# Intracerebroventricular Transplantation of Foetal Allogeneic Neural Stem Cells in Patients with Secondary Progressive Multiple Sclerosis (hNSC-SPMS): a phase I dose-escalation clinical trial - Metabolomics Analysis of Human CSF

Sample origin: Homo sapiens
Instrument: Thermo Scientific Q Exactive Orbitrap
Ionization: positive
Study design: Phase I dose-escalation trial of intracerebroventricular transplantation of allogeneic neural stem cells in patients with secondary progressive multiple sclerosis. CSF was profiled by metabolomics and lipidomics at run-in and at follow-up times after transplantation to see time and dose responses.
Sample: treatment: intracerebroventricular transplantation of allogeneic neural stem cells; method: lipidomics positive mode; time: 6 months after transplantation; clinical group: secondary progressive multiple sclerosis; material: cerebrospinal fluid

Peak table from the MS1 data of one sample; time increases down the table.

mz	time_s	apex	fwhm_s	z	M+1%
448.979	211	6.9e4	56	-	-
515.008	211	5.8e4	55	-	-
546.956	211	5.5e4	48	-	-
628.958	211	3.5e4	44	-	-
480.926	211	2.9e4	38	-	-
353.266	211	2.1e4	31	-	-
381.297	211	1.8e4	47	-	-
247.166	211	1.7e4	5	-	-
255.103	211	1.6e4	14	-	-
1318.380	212	1.7e5	5	1	104
1317.379	212	1.3e5	5	-	-
685.635	212	2.8e4	16	-	-
727.682	214	5.9e4	24	1	64
699.649	214	2.6e4	14	-	-
423.178	214	1.9e4	44	-	-
1391.399	215	8.1e4	5	1	125
1465.416	215	4.6e4	10	-	-
674.629	215	3.7e4	12	1	54
531.272	215	2.5e4	117	-	-
271.227	215	1.6e4	30	-	-
169.035	215	1.5e4	29	-	-
1424.390	216	1.8e5	5	-	-
400.181	216	7.6e4	99	-	-
1468.416	216	5.9e4	7	-	-
768.707	216	5.9e4	7	-	-
804.710	216	4.4e4	16	1	76
782.723	218	5.5e4	8	-	-
644.933	218	1.7e4	30	-	-
475.091	218	1.5e4	30	-	-
769.674	219	1.1e5	18	1	65
796.738	219	9.1e4	7	1	51
464.953	219	5.4e4	54	-	-
964.738	219	3.8e4	7	-	-
612.985	219	3.5e4	55	-	-
822.754	219	3.2e4	10	-	-
559.494	219	2.3e4	30	-	-
679.014	219	1.7e4	40	-	-
381.167	220	1.8e5	77	1	24
810.754	220	6.3e4	7	1	70
824.770	222	9.8e4	5	1	51
